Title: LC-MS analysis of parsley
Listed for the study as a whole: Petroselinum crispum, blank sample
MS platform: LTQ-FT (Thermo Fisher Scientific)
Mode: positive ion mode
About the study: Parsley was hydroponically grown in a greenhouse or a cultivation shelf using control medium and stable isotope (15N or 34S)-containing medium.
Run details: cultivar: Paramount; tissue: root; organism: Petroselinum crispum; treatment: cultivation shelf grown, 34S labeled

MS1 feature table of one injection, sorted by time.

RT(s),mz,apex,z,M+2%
609,673.220,1.9e5,-,-
609,519.212,1.9e5,1,-
609,959.675,1.9e5,-,-
609,747.087,1.7e5,-,-
609,967.422,1.7e5,-,-
609,614.742,1.6e5,-,-
609,563.836,1.4e5,-,-
609,789.833,1.4e5,-,-
609,675.751,1.3e5,-,-
609,560.321,1.3e5,-,-
609,691.093,1.3e5,-,-
611,614.324,2.5e5,-,-
611,552.895,1.8e5,-,-
611,1120.609,1.6e5,-,-
611,1124.113,1.6e5,-,-
611,1127.639,1.5e5,-,-
611,562.073,1.3e5,-,-
657,298.799,2.0e5,-,-
659,214.838,1.3e5,-,-
660,558.636,1.4e5,-,-
662,382.761,1.8e5,-,-
663,466.722,1.7e5,-,-
663,550.684,1.5e5,-,-
663,618.671,1.3e5,1,49
670,358.835,1.5e5,-,-
672,274.873,1.7e5,-,-
672,510.784,1.5e5,-,-
672,846.630,1.3e5,1,73
673,694.681,2.6e5,1,60
673,610.719,2.5e5,1,53
673,526.758,2.5e5,-,-
673,442.796,2.0e5,-,-
673,778.642,2.0e5,1,60
673,862.604,1.7e5,1,89
673,594.745,1.6e5,-,-
675,542.731,6.0e5,1,49
675,458.770,5.3e5,1,44
675,710.655,3.0e5,1,73
675,794.616,2.4e5,1,65
675,678.707,2.0e5,-,-
675,206.886,1.8e5,-,-
675,762.668,1.5e5,1,68
676,290.847,7.2e5,1,28
676,374.809,4.9e5,1,35
676,626.693,4.8e5,1,53
676,878.578,1.7e5,1,85
676,614.321,1.4e5,-,-
681,678.664,1.5e5,-,-
681,552.915,1.3e5,-,-
682,342.819,1.8e5,-,-
682,800.582,1.6e5,1,73
682,614.342,1.5e5,-,-
682,614.351,1.3e5,-,-
683,380.774,2.9e5,-,-
683,464.736,2.6e5,-,-
683,594.703,2.3e5,-,-
683,716.620,2.2e5,1,66
683,632.659,2.1e5,-,-
683,684.631,1.7e5,-,-
683,884.543,1.5e5,1,92
683,552.907,1.3e5,-,-
697,489.156,1.6e5,-,-
697,651.209,1.4e5,-,-
701,503.171,1.5e5,-,-
702,665.224,2.5e5,1,-
704,614.325,1.7e5,-,-
704,614.334,1.5e5,-,-
704,552.897,1.4e5,-,-
706,147.076,2.6e5,-,-
706,962.244,2.1e5,-,-
706,750.205,1.4e5,-,-
706,614.742,1.4e5,-,-
706,747.087,1.3e5,-,-
708,293.145,2.4e6,1,-
708,804.387,3.7e5,1,-
708,873.078,1.6e5,3,-
708,970.792,1.3e5,-,-
710,585.785,5.1e5,2,-
710,877.923,3.0e5,2,-
710,974.802,2.4e5,3,-
710,517.717,2.3e5,-,-
710,614.301,2.3e5,-,-
710,562.953,2.0e5,-,-
710,691.085,1.9e5,-,-
710,552.873,1.8e5,-,-
710,1023.992,1.7e5,2,-
710,843.097,1.6e5,-,-
710,561.195,1.5e5,-,-
712,585.283,1.5e6,1,-
712,877.422,8.1e5,1,-
712,731.352,5.8e5,2,-
712,1023.490,4.9e5,3,-
712,877.756,4.6e5,1,-
712,926.111,3.6e5,3,-
712,828.731,3.3e5,3,-
712,658.318,3.0e5,2,-
712,878.091,3.0e5,3,-
712,950.456,2.9e5,2,-
712,1072.180,2.5e5,3,-
712,780.042,2.5e5,3,-
712,614.312,2.3e5,-,-
712,1169.559,2.2e5,1,-
712,1169.893,2.2e5,-,-
712,964.827,2.1e5,-,-
712,691.099,1.9e5,-,-
712,294.149,1.9e5,-,-
712,552.881,1.8e5,-,-
712,959.674,1.6e5,-,-
712,1120.608,1.5e5,-,-
712,1120.871,1.5e5,3,-
712,967.424,1.5e5,-,-
712,519.212,1.5e5,1,25
712,1124.113,1.5e5,-,-
712,512.249,1.5e5,2,-
712,1206.326,1.4e5,-,-
712,1170.229,1.4e5,3,-
712,1127.640,1.4e5,-,-
712,1243.094,1.4e5,-,-
714,804.889,3.0e5,-,-
714,439.214,2.2e5,1,-
716,147.076,2.0e5,-,-
716,691.113,1.6e5,-,-
720,537.191,1.3e5,-,-
720,691.125,1.3e5,-,-
724,651.245,2.3e5,1,-
725,491.208,1.6e5,1,-
729,504.155,1.4e5,-,-
731,492.192,2.9e5,1,-
731,490.176,2.2e5,1,7
731,330.139,1.7e5,-,-
735,183.085,1.6e5,1,-
740,365.165,5.1e5,1,3
740,183.086,2.4e5,1,-
742,183.086,2.6e5,1,-
744,652.229,1.0e6,1,5
745,522.203,6.2e5,1,-
747,525.202,6.9e5,1,-
747,687.255,1.6e5,1,-
747,507.192,1.4e5,1,-
747,1156.398,1.4e5,1,17
749,685.239,1.4e6,1,-
749,667.229,5.1e5,1,6
749,1026.372,2.8e5,1,14
749,649.218,2.0e5,1,17
749,505.176,1.6e5,1,-
750,543.132,1.1e6,1,7
750,325.113,5.7e5,-,-
750,1047.302,5.5e5,1,15
752,885.248,1.4e5,1,-
756,651.245,3.8e5,1,5
768,489.192,1.7e5,1,-
768,783.216,1.4e5,1,-
768,1065.313,1.4e5,1,16
770,618.235,3.5e5,1,-
773,505.176,2.8e5,1,-
773,276.119,2.2e5,1,-
773,847.292,1.4e5,1,11
773,1369.471,1.3e5,1,22
774,325.113,1.8e6,1,2
774,286.092,5.1e5,1,-
774,685.239,4.0e5,1,8
776,649.218,6.7e5,1,6
776,1027.355,2.5e5,1,13
776,667.229,2.0e5,1,7
777,343.123,2.7e5,1,-
779,487.165,3.5e5,-,-
782,360.150,1.2e6,1,1
782,702.265,7.1e5,1,-
782,446.187,1.5e5,-,-
782,1045.386,1.4e5,-,-
782,432.171,1.3e5,-,-
782,342.139,1.3e5,-,-
783,416.176,4.1e5,1,-
783,426.160,2.2e5,1,-
785,381.079,6.8e5,1,7
785,458.187,2.0e5,1,-
786,388.181,2.4e5,-,-
796,1044.383,3.1e5,-,-
798,522.202,3.9e5,1,-
800,543.132,3.6e5,1,7
806,723.195,4.4e5,1,6
806,1065.312,1.6e5,1,-
830,522.202,2.6e5,1,-
830,864.319,1.8e5,-,-
832,543.132,2.7e5,1,6
835,664.116,5.2e5,1,-
835,621.187,3.4e5,1,-
835,607.208,1.8e5,1,-
835,638.214,1.5e5,1,-
837,263.087,5.9e5,1,-
837,738.266,2.4e5,1,-
837,617.150,2.3e5,1,-
837,964.825,1.3e5,-,-
837,519.212,1.3e5,1,-
837,517.718,1.3e5,-,-
838,310.087,5.3e5,1,-
838,326.144,3.0e5,1,-
838,380.166,2.1e5,-,-
838,546.202,1.6e5,-,-
838,572.166,1.5e5,-,-
